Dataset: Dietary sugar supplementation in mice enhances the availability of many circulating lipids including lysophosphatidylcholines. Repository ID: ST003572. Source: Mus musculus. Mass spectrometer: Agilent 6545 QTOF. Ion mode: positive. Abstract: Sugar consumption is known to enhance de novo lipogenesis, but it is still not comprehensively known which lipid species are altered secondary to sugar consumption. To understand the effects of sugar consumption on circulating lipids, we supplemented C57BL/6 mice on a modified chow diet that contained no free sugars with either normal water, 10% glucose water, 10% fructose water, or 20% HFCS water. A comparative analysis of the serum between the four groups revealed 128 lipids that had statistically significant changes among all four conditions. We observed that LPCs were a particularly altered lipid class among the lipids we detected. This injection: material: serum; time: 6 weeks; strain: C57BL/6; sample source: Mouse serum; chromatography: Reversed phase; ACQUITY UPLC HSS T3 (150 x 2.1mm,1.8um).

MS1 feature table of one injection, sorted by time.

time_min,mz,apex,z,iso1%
24.93,923.8,6.2e2,1,70
24.93,1003.0,1.2e3,1,67
24.93,593.6,6.8e2,-,-
24.93,619.6,6.0e2,1,50
24.93,875.8,4.4e2,-,-
24.94,977.0,1.6e3,1,68
24.94,936.9,7.6e2,1,69
24.94,971.9,3.6e2,-,-
24.95,866.9,8.3e2,1,61
24.96,1033.0,4.5e2,1,76
24.97,478.4,4.8e2,-,-
24.97,836.6,3.0e2,-,-
24.98,239.2,4.8e2,-,-
24.98,656.6,4.5e2,-,-
24.98,473.4,3.9e2,-,-
24.98,849.5,3.3e2,-,-
24.99,766.5,3.2e2,-,-
25.01,932.9,3.7e2,1,77
25.02,515.4,1.1e3,-,-
25.02,765.6,5.3e2,-,-
25.02,529.4,6.6e2,-,-
25.02,906.9,5.3e2,-,-
25.03,397.4,1.7e3,1,29
25.05,515.4,1.2e3,-,-
25.05,696.7,6.7e2,1,65
25.05,907.9,3.8e2,-,-
25.05,744.5,3.4e2,-,-
25.06,488.4,3.3e2,-,-
25.07,862.9,9.5e2,1,49
25.08,722.5,3.5e2,-,-
25.12,1017.0,1.6e3,1,73
25.12,526.4,4.4e2,-,-
25.12,1043.0,4.1e2,-,-
25.12,946.9,1.8e3,1,82
25.12,1031.0,5.4e2,1,84
25.12,936.6,4.1e2,-,-
25.12,761.5,3.0e2,-,-
25.13,972.9,5.5e2,1,96
25.14,991.0,2.0e3,1,66
25.14,1005.0,6.3e2,1,79
